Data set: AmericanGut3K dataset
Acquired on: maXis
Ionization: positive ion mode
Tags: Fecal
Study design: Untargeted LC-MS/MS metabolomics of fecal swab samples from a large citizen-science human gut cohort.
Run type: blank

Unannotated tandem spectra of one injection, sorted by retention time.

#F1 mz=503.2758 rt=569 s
strong (>30%): 501.326 457.277 273.171 154.002 501.383 500.503
medium (5-30%): 411.261 437.193 501.202 126.139 501.433 191.906 84.078 268.162

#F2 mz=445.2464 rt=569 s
strong (>30%): 445.243 443.327
medium (5-30%): 341.198 399.234 439.887 190.906 282.205
weak (<5%): 249.182 427.312

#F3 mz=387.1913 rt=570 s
strong (>30%): 341.192 385.271 385.343 385.244 339.343 206.911 292.193
medium (5-30%): 251.242 224.020 257.112 283.148 183.952 340.324 167.057

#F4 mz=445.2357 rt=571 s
strong (>30%): 443.337 443.302
medium (5-30%): 401.241 80.947 273.016 149.025 399.251 295.190 341.194 342.197 443.207 383.122 133.086 399.215

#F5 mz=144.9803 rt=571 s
strong (>30%): 121.966 144.981
medium (5-30%): 131.961 122.968

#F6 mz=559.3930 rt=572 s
strong (>30%): 515.324 556.376 117.090 203.128 75.046 193.197
medium (5-30%): 110.094 226.119 516.313 148.070 536.872 123.114 125.088 126.081

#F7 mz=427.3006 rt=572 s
strong (>30%): 427.306
medium (5-30%): 80.946
weak (<5%): 269.101 90.976 381.198 233.156 257.270 343.163 425.320 424.481 425.365 259.126 92.978 284.817

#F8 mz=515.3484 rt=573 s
strong (>30%): 515.354
medium (5-30%): 512.505 458.346 512.413 502.857 178.002 408.713 513.402 246.053 90.979 274.138 283.262 141.161 469.303

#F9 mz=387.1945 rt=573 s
strong (>30%): 387.198
medium (5-30%): 385.253 341.193 80.947 135.080
weak (<5%): 321.129 300.164

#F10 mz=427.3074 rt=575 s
strong (>30%): 427.303
medium (5-30%): 425.208 424.465
weak (<5%): 282.280 149.135 287.067 291.158 425.449 419.877 386.214

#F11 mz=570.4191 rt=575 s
strong (>30%): 567.560 568.565 469.311 311.296 176.135 282.273 476.380 292.205 117.091 206.872 284.291 282.258 297.300 527.343

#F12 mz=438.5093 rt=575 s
strong (>30%): 438.504
medium (5-30%): 98.984
weak (<5%): 203.185 291.216 263.911 267.181 268.180 332.379 87.042 341.289 436.191 436.502 421.352
